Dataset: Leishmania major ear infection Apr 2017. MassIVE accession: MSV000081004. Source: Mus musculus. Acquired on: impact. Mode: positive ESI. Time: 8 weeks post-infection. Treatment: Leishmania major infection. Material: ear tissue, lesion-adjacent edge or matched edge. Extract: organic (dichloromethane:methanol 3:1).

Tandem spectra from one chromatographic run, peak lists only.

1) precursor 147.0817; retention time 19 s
(84.052,1.00) (84.088,0.31) (85.054,0.05) (102.062,0.07)
(130.056,0.13)

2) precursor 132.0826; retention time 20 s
(84.966,0.07) (85.056,0.03) (86.104,1.00) (87.000,0.03)
(87.063,0.09) (87.088,0.07) (88.046,0.03) (90.062,0.62)
(114.074,0.05) (132.083,0.67)

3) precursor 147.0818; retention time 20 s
(84.052,1.00) (84.088,0.32) (84.966,0.05) (85.057,0.06)
(85.091,0.03) (130.056,0.18) (130.092,0.05)

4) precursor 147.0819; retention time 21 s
(84.052,1.00) (84.088,0.24) (85.056,0.04) (102.062,0.05)
(130.058,0.15) (130.093,0.06)

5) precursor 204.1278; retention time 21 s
(76.048,0.08) (84.053,0.13) (84.967,0.45) (85.036,1.00)
(112.118,0.10) (140.986,0.08) (158.985,0.17) (174.988,0.08)
(182.990,0.09) (204.126,0.15)

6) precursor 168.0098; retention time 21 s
(84.090,0.08) (84.967,1.00) (99.009,0.04) (102.977,0.26)
(104.064,0.18) (120.085,0.06) (120.989,0.08) (121.089,0.30)
(125.007,0.05) (125.992,0.06)

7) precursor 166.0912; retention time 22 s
(79.061,0.07) (84.967,0.30) (93.077,0.04) (102.977,0.04)
(103.061,0.44) (105.052,0.05) (120.087,1.00) (121.091,0.08)

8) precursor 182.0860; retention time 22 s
(84.970,0.14) (91.061,0.79) (95.057,0.36) (97.975,0.25)
(113.971,0.29) (118.074,0.12) (119.056,0.73) (123.050,1.00)
(136.083,0.71) (142.992,0.20)

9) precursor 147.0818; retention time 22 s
(84.052,1.00) (84.088,0.21) (84.967,0.09) (85.031,0.04)
(85.055,0.07) (97.015,0.05) (102.064,0.04) (130.056,0.18)

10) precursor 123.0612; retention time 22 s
(76.029,0.07) (78.043,0.10) (80.057,0.81) (94.053,0.05)
(96.051,0.08) (104.003,0.02) (105.050,0.06) (110.053,0.02)
(123.061,1.00)

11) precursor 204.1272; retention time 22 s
(84.050,0.41) (84.966,0.22) (85.036,1.00) (98.990,0.16)
(136.955,0.16) (139.000,0.15) (144.105,0.16) (158.985,0.19)
(176.979,0.22) (204.130,0.27)

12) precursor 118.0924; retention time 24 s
(84.966,0.12) (85.997,0.08) (91.059,0.08) (94.997,0.11)
(97.004,0.17) (103.061,0.63) (104.000,0.28) (105.002,0.10)
(105.053,0.16) (118.094,1.00)

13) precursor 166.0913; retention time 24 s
(79.062,0.09) (84.967,0.29) (93.077,0.07) (95.055,0.06)
(102.975,0.04) (103.060,0.37) (105.049,0.03) (107.054,0.04)
(120.087,1.00) (121.091,0.04)

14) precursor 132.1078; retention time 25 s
(84.051,0.07) (84.967,0.18) (86.104,1.00) (87.107,0.05)
(90.064,0.16) (102.978,0.04) (104.005,0.17) (106.972,0.06)
(124.979,0.06) (132.107,0.06)

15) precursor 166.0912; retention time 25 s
(79.062,0.09) (84.967,0.32) (91.061,0.06) (93.076,0.07)
(102.975,0.05) (103.061,0.52) (105.052,0.07) (119.076,0.04)
(120.087,1.00) (120.989,0.08)

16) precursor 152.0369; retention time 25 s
(84.052,0.87) (84.090,0.57) (98.989,0.55) (104.004,0.75)
(108.050,0.57) (116.939,0.75) (134.951,0.55) (136.965,0.58)
(142.991,1.00) (146.994,0.67)

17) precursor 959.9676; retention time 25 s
(247.934,0.29) (265.949,0.14) (342.923,0.12) (365.105,0.18)
(451.954,0.13) (467.805,0.13) (601.822,0.16) (697.770,0.14)
(922.002,0.67) (959.963,1.00)

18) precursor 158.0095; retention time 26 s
(79.003,0.33) (84.967,0.53) (97.014,0.40) (106.999,0.24)
(115.975,0.21) (116.983,0.21) (118.949,0.18) (125.011,0.33)
(133.987,0.65) (142.988,1.00)

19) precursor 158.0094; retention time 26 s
(79.004,0.21) (84.967,0.24) (97.014,0.34) (101.870,0.10)
(106.999,0.10) (116.981,0.10) (124.980,0.21) (125.991,0.11)
(133.985,0.71) (142.991,1.00)

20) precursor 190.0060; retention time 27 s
(84.967,1.00) (102.977,0.40) (106.997,0.27) (114.978,0.16)
(116.981,0.16) (125.008,0.15) (130.056,0.14) (158.986,0.18)
(174.982,0.46) (179.003,0.19)

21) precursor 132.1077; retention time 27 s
(84.052,0.04) (84.967,0.49) (85.055,0.21) (86.104,1.00)
(87.109,0.06) (90.062,0.24) (97.016,0.05) (102.977,0.08)
(104.005,0.11) (116.938,0.05)

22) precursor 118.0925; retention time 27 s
(76.988,0.24) (84.969,0.10) (93.076,0.17) (94.948,0.09)
(94.997,0.07) (96.012,0.09) (104.003,1.00) (105.052,0.24)
(113.008,0.20) (118.094,0.54)

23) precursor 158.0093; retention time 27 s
(79.004,0.08) (84.966,0.08) (95.000,0.11) (97.014,0.12)
(106.997,0.09) (115.975,0.09) (124.979,0.14) (125.007,0.12)
(133.985,0.55) (142.990,1.00)

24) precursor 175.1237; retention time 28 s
(84.051,0.37) (84.968,1.00) (102.977,0.29) (116.075,0.30)
(116.942,0.21) (130.105,0.30) (142.991,0.22) (152.957,0.21)
(170.969,0.35) (175.123,0.42)

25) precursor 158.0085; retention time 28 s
(79.004,0.11) (84.967,0.23) (97.013,0.39) (104.004,0.15)
(106.999,0.10) (124.980,0.32) (133.985,0.51) (142.990,1.00)
(143.989,0.11) (152.958,0.13)

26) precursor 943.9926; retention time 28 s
(159.030,0.12) (278.183,0.11) (494.316,0.12) (568.756,0.13)
(578.798,0.11) (638.413,0.18) (650.790,0.16) (712.227,0.19)
(727.795,0.12) (943.996,1.00)

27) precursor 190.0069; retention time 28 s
(84.052,0.55) (84.967,1.00) (97.013,0.19) (111.030,0.16)
(120.989,0.19) (130.057,0.30) (131.965,0.15) (158.982,0.48)
(160.991,0.20) (174.979,0.55)

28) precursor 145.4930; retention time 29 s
(84.051,0.51) (84.087,0.18) (92.914,0.10) (97.014,0.12)
(104.004,0.10) (130.847,0.10) (133.984,0.20) (134.002,0.14)
(134.982,0.22) (142.990,1.00)

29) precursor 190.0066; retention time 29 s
(84.051,0.34) (84.967,1.00) (113.016,0.09) (114.977,0.15)
(116.985,0.11) (138.956,0.12) (159.000,0.14) (172.993,0.11)
(174.982,0.26) (176.989,0.18)

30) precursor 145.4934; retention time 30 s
(84.052,0.97) (84.089,0.13) (102.962,0.11) (104.003,0.23)
(115.980,0.19) (117.005,0.12) (124.979,0.13) (130.984,0.16)
(133.983,0.30) (142.991,1.00)

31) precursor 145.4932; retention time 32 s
(79.064,0.13) (84.050,0.36) (84.967,0.22) (88.959,0.12)
(90.959,0.14) (95.071,0.13) (98.029,0.13) (125.977,0.13)
(133.986,0.70) (142.989,1.00)

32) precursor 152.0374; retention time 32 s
(79.005,0.38) (97.015,0.33) (104.002,0.62) (105.009,0.90)
(110.042,0.67) (116.939,0.47) (126.050,0.35) (128.992,0.35)
(134.947,1.00) (135.950,0.46)

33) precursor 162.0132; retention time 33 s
(84.965,0.19) (90.953,0.15) (104.001,0.13) (113.006,0.13)
(133.988,0.50) (137.049,0.10) (142.002,0.11) (142.989,1.00)
(143.988,0.17) (152.959,0.20)

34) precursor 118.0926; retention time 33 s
(76.989,0.07) (78.990,0.10) (84.963,0.12) (85.993,0.07)
(94.998,0.11) (103.061,0.20) (104.002,1.00) (104.981,0.13)
(104.998,0.10) (118.095,0.44)

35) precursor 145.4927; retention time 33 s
(84.052,0.14) (84.968,0.31) (91.062,0.09) (94.997,0.11)
(104.001,0.15) (115.017,0.08) (115.975,0.14) (124.982,0.24)
(133.985,0.64) (142.991,1.00)

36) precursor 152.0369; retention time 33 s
(84.052,0.18) (104.985,0.17) (105.010,0.50) (110.042,0.20)
(116.938,0.20) (121.037,0.19) (125.021,0.18) (128.028,0.19)
(134.947,1.00) (135.027,0.25)

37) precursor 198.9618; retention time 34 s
(84.051,0.27) (84.966,0.81) (134.947,0.22) (152.958,0.39)
(156.967,0.28) (168.977,0.42) (170.967,0.35) (174.986,1.00)
(176.983,0.63) (194.994,0.27)

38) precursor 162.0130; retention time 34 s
(84.051,0.19) (84.968,0.45) (102.953,0.12) (102.977,0.17)
(104.001,0.17) (115.972,0.25) (122.029,0.14) (133.989,0.35)
(142.990,1.00) (152.954,0.13)

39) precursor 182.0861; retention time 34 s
(90.956,0.50) (91.060,0.67) (97.974,1.00) (113.971,0.52)
(119.055,0.39) (123.050,0.46) (131.979,0.46) (136.081,0.43)
(142.990,0.52) (170.969,0.39)

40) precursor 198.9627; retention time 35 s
(84.968,0.32) (113.117,0.14) (134.947,0.18) (154.947,0.16)
(156.975,0.26) (158.982,0.15) (170.970,0.28) (174.987,1.00)
(176.979,0.25) (188.983,0.44)

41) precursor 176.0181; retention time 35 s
(84.966,1.00) (88.959,0.31) (97.012,0.71) (102.974,0.71)
(116.984,0.45) (120.984,0.28) (134.947,0.39) (134.994,0.29)
(156.974,0.42) (165.022,0.28)

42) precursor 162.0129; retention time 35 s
(84.966,0.17) (97.012,0.17) (102.978,0.20) (104.002,0.80)
(105.011,0.14) (124.982,0.37) (133.987,0.47) (134.948,0.43)
(142.990,1.00) (154.968,0.14)

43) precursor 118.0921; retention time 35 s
(76.989,0.09) (78.990,0.11) (85.992,0.15) (94.996,0.25)
(97.004,0.26) (102.063,0.10) (104.004,1.00) (105.006,0.16)
(113.008,0.11) (118.094,0.17)

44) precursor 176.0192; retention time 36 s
(84.967,1.00) (97.017,0.34) (116.079,0.17) (125.008,0.30)
(134.949,0.23) (135.009,0.13) (138.965,0.14) (152.997,0.14)
(156.966,0.40) (170.971,0.25)

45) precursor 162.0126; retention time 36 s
(84.965,0.27) (95.059,0.13) (97.001,0.27) (104.997,0.12)
(116.983,0.12) (133.987,0.32) (134.950,0.23) (142.991,1.00)
(152.958,0.21) (154.954,0.17)

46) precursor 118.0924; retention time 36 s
(80.991,0.06) (81.989,0.10) (84.967,0.11) (95.000,0.28)
(97.003,0.16) (103.061,0.21) (104.003,1.00) (105.002,0.22)
(113.010,0.10) (118.090,0.09)

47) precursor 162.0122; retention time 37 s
(84.051,0.15) (84.967,0.56) (94.993,0.15) (102.976,0.23)
(104.002,0.24) (115.975,0.21) (120.989,0.17) (133.986,1.00)
(142.991,0.96) (152.957,0.19)

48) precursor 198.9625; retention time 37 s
(84.967,0.55) (97.001,0.12) (134.955,0.14) (156.966,0.19)
(168.985,0.13) (170.970,0.22) (174.977,1.00) (176.986,0.30)
(188.944,0.13) (188.982,0.30)

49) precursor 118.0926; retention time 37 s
(78.992,0.23) (85.994,0.23) (91.059,0.14) (94.998,0.45)
(97.003,0.21) (100.918,0.08) (103.059,0.19) (104.003,1.00)
(113.008,0.08) (118.092,0.17)

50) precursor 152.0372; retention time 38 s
(79.003,0.41) (105.011,0.26) (115.012,0.23) (116.939,0.48)
(124.025,0.20) (126.065,0.25) (128.024,0.48) (134.947,1.00)
(135.950,0.23) (146.028,0.23)

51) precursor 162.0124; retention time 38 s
(84.968,0.30) (95.000,0.18) (97.002,0.11) (104.002,0.23)
(123.007,0.15) (126.984,0.09) (133.985,0.33) (136.953,0.09)
(142.992,1.00) (152.957,0.17)

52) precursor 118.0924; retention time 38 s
(78.993,0.08) (85.992,0.05) (86.998,0.05) (94.998,0.19)
(97.004,0.05) (103.061,0.08) (104.003,1.00) (105.054,0.05)
(113.007,0.08) (118.093,0.19)

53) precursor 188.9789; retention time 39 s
(84.052,0.25) (84.087,0.09) (84.967,1.00) (102.978,0.26)
(105.042,0.10) (120.986,0.12) (134.949,0.13) (140.971,0.10)
(158.986,0.14) (174.975,0.31)

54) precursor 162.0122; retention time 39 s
(84.024,0.08) (84.967,0.29) (90.954,0.12) (94.997,0.10)
(97.005,0.12) (102.974,0.09) (104.002,0.15) (133.968,0.10)
(133.985,0.35) (142.990,1.00)

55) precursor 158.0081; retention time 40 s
(79.006,0.10) (97.015,0.21) (104.005,0.09) (115.974,0.09)
(124.980,0.11) (133.986,0.56) (134.986,0.08) (142.990,1.00)
(143.989,0.07) (152.957,0.09)

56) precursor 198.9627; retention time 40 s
(84.970,0.18) (106.997,0.15) (152.958,0.14) (156.980,0.26)
(174.977,1.00) (176.985,0.34) (184.971,0.17) (188.986,0.13)
(192.983,0.13) (194.992,0.26)

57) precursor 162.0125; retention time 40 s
(79.002,0.13) (84.968,0.37) (103.059,0.15) (104.003,0.10)
(106.962,0.12) (116.978,0.13) (133.985,1.00) (136.946,0.10)
(142.990,0.82) (145.957,0.16)

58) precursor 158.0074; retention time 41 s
(97.003,0.08) (97.014,0.08) (104.004,0.12) (106.997,0.09)
(115.974,0.10) (124.981,0.08) (125.010,0.07) (133.985,0.49)
(134.948,0.08) (142.990,1.00)

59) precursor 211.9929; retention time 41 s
(84.968,1.00) (97.003,0.11) (106.977,0.09) (133.985,0.50)
(142.991,0.82) (143.992,0.16) (163.968,0.13) (172.974,0.16)
(174.987,0.14) (188.979,0.10)

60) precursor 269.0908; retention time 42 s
(94.046,0.03) (110.040,0.11) (136.066,0.15) (137.052,1.00)
(138.058,0.06) (169.936,0.03) (190.965,0.04) (264.918,0.03)

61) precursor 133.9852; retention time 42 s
(88.959,0.08) (95.000,0.11) (96.993,0.07) (97.013,0.14)
(104.002,0.11) (111.017,0.07) (115.975,0.10) (116.938,0.14)
(124.978,0.15) (133.985,1.00)

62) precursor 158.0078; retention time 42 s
(97.014,0.14) (104.004,0.22) (106.971,0.07) (106.998,0.06)
(115.975,0.09) (124.979,0.14) (133.986,0.46) (142.990,1.00)
(143.989,0.07) (151.995,0.07)

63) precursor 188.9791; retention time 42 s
(84.966,1.00) (86.104,0.09) (102.976,0.13) (121.974,0.09)
(142.981,0.10) (143.078,0.07) (146.985,0.08) (163.948,0.08)
(176.993,0.12) (188.977,0.12)

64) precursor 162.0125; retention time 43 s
(84.967,0.50) (85.994,0.08) (94.996,0.13) (102.977,0.17)
(104.003,0.22) (115.979,0.08) (120.088,0.12) (133.985,0.56)
(142.991,1.00) (143.994,0.13)

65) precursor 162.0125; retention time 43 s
(84.967,0.21) (94.999,0.07) (104.002,0.22) (116.938,0.07)
(116.979,0.10) (120.984,0.14) (124.983,0.16) (133.985,0.65)
(142.991,1.00) (152.959,0.17)

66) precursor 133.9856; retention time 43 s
(97.000,0.06) (97.012,0.06) (104.000,0.14) (106.972,0.16)
(107.024,0.06) (113.026,0.06) (115.977,0.11) (116.936,0.13)
(124.980,0.16) (133.985,1.00)

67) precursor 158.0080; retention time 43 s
(97.012,0.14) (104.004,0.11) (106.999,0.07) (116.939,0.07)
(124.979,0.18) (125.008,0.07) (133.985,0.62) (134.949,0.11)
(142.990,1.00) (143.995,0.11)

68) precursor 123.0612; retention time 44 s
(75.034,0.09) (80.058,0.66) (85.994,0.11) (88.958,0.10)
(95.000,0.41) (96.053,0.39) (97.070,0.11) (106.972,0.24)
(121.083,0.10) (123.061,1.00)

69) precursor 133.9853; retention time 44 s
(79.005,0.16) (94.997,0.05) (97.005,0.11) (102.968,0.05)
(104.000,0.11) (115.976,0.18) (116.938,0.11) (124.979,0.07)
(125.981,0.08) (133.986,1.00)

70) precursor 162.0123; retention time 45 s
(84.968,0.50) (88.960,0.14) (94.994,0.12) (102.980,0.08)
(104.001,0.16) (132.020,0.09) (133.986,0.48) (134.989,0.09)
(142.991,1.00) (152.957,0.34)

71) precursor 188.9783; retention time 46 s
(84.967,1.00) (90.955,0.12) (92.958,0.08) (102.977,0.26)
(125.011,0.08) (134.946,0.12) (136.960,0.11) (152.955,0.12)
(170.969,0.10) (174.979,0.16)

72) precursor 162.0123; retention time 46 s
(84.966,0.37) (97.000,0.19) (102.977,0.16) (104.002,0.58)
(105.015,0.16) (116.980,0.26) (124.977,0.16) (133.987,0.35)
(136.931,0.14) (142.991,1.00)

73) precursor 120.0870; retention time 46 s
(78.990,0.23) (84.968,0.14) (91.062,0.10) (97.005,0.28)
(103.061,1.00) (104.001,0.06) (105.049,0.06) (106.002,0.07)
(115.014,0.11) (120.086,0.53)

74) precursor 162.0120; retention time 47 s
(79.005,0.09) (84.022,0.06) (85.991,0.08) (90.956,0.10)
(104.004,0.20) (124.982,0.22) (133.984,0.36) (135.020,0.06)
(142.990,1.00) (152.958,0.09)

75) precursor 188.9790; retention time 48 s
(84.967,1.00) (86.101,0.15) (98.974,0.07) (102.975,0.13)
(121.973,0.08) (122.969,0.07) (134.954,0.11) (158.985,0.11)
(170.967,0.11) (188.978,0.13)

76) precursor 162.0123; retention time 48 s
(74.932,0.10) (84.969,0.44) (97.001,0.19) (104.005,0.19)
(128.996,0.13) (132.977,0.11) (133.088,0.11) (133.987,0.52)
(142.991,1.00) (152.953,0.17)

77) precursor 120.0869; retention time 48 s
(78.042,0.08) (84.967,0.42) (91.062,0.38) (97.000,0.14)
(100.955,0.08) (102.978,0.14) (103.061,1.00) (104.002,0.24)
(118.072,0.12) (120.085,0.75)

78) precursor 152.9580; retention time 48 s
(79.005,0.30) (88.958,0.11) (94.017,0.09) (97.014,0.34)
(102.023,0.09) (107.000,0.10) (116.936,0.16) (134.949,1.00)
(142.988,0.15) (152.959,0.62)

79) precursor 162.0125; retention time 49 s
(84.050,0.10) (84.967,0.30) (104.003,0.32) (124.981,0.11)
(127.975,0.12) (133.986,0.76) (135.134,0.11) (142.990,1.00)
(152.958,0.10) (154.964,0.10)

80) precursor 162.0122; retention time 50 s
(84.967,0.29) (97.002,0.10) (102.975,0.15) (104.003,0.23)
(106.968,0.13) (124.979,0.19) (133.986,0.35) (134.051,0.07)
(134.125,0.19) (142.990,1.00)

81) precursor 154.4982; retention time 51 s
(90.953,0.10) (104.001,0.16) (109.052,0.10) (116.991,0.10)
(124.979,0.22) (133.987,0.93) (134.127,0.09) (137.040,0.14)
(142.989,1.00) (152.958,0.23)

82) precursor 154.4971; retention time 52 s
(90.956,0.05) (94.035,0.09) (94.997,0.06) (97.004,0.06)
(104.002,0.19) (116.936,0.06) (133.986,0.35) (141.060,0.06)
(142.989,1.00) (143.993,0.05)

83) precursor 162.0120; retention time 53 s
(84.967,0.39) (96.009,0.08) (110.978,0.08) (116.938,0.17)
(117.011,0.08) (123.011,0.08) (133.987,0.65) (142.991,1.00)
(145.969,0.10) (152.960,0.08)

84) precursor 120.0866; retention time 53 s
(77.045,0.09) (84.968,0.24) (93.073,0.15) (95.056,0.15)
(97.001,0.42) (103.046,0.15) (103.061,1.00) (104.997,0.09)
(105.052,0.27) (120.087,0.53)

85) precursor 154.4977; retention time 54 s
(104.002,0.12) (106.973,0.07) (115.920,0.06) (115.975,0.21)
(118.960,0.06) (123.989,0.05) (133.985,0.49) (134.943,0.11)
(135.004,0.07) (142.991,1.00)

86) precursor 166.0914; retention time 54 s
(79.061,0.06) (84.967,0.36) (91.062,0.03) (93.077,0.05)
(102.977,0.09) (103.061,0.35) (120.087,1.00) (121.090,0.05)

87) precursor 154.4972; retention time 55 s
(94.998,0.08) (97.003,0.06) (97.015,0.07) (98.004,0.06)
(104.004,0.15) (124.980,0.11) (133.986,0.63) (134.946,0.16)
(142.990,1.00) (152.958,0.10)

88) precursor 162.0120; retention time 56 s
(84.966,0.33) (102.971,0.20) (105.000,0.17) (118.951,0.17)
(123.015,0.14) (124.978,0.17) (128.068,0.17) (133.984,0.48)
(134.948,0.15) (142.990,1.00)

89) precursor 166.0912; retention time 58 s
(79.062,0.09) (84.967,0.50) (93.078,0.06) (102.977,0.08)
(103.060,0.38) (105.049,0.05) (107.056,0.03) (120.087,1.00)
(121.090,0.05)

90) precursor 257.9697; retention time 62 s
(133.985,0.22) (142.989,1.00) (152.003,0.17) (172.976,0.21)
(188.979,0.21) (200.936,0.14) (230.936,0.16) (234.952,0.41)
(236.948,0.28) (252.964,0.54)

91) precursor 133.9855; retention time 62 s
(79.003,0.07) (84.967,0.05) (94.999,0.09) (97.002,0.13)
(104.002,0.21) (106.970,0.09) (115.976,0.08) (116.936,0.06)
(124.982,0.21) (133.985,1.00)

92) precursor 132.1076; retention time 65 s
(76.987,0.04) (78.978,0.04) (84.967,1.00) (86.100,0.10)
(87.110,0.03) (102.976,0.16) (104.002,0.07) (105.009,0.06)
(105.981,0.04) (105.998,0.04)

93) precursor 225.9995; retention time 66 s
(79.061,0.16) (84.967,0.31) (118.944,0.16) (131.981,0.38)
(156.979,0.24) (170.969,0.20) (174.955,0.24) (174.991,1.00)
(184.972,0.53) (188.981,0.32)

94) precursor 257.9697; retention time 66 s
(133.986,0.41) (135.113,0.18) (142.990,1.00) (176.947,0.27)
(208.934,0.22) (234.930,0.19) (234.960,0.57) (235.953,0.18)
(239.943,0.22) (252.957,0.67)

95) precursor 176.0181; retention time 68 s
(79.006,0.23) (84.950,0.14) (84.968,1.00) (102.973,0.27)
(116.983,0.21) (126.996,0.16) (152.978,0.16) (156.965,0.35)
(164.041,0.16) (170.968,0.15)

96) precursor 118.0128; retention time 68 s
(76.987,0.08) (89.947,0.06) (94.997,0.21) (97.002,0.16)
(101.054,0.04) (103.063,0.12) (103.954,0.10) (104.002,1.00)
(105.003,0.10) (105.055,0.04)

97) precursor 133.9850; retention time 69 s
(85.992,0.05) (90.993,0.05) (95.000,0.12) (97.012,0.08)
(104.002,0.15) (115.978,0.09) (116.937,0.14) (123.023,0.05)
(124.979,0.14) (133.984,1.00)

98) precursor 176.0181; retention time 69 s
(79.004,0.33) (84.967,1.00) (97.002,0.28) (102.976,0.14)
(125.010,0.28) (131.983,0.20) (138.969,0.29) (152.956,0.32)
(156.968,0.72) (158.976,0.25)

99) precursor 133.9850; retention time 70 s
(79.008,0.06) (97.002,0.07) (97.015,0.20) (104.001,0.08)
(105.010,0.06) (106.972,0.06) (115.977,0.11) (116.939,0.05)
(124.980,0.24) (133.985,1.00)

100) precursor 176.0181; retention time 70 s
(79.006,0.50) (84.968,0.88) (88.960,0.21) (97.003,0.19)
(97.012,0.22) (99.024,0.20) (102.978,0.25) (134.949,0.37)
(138.957,0.19) (156.967,1.00)
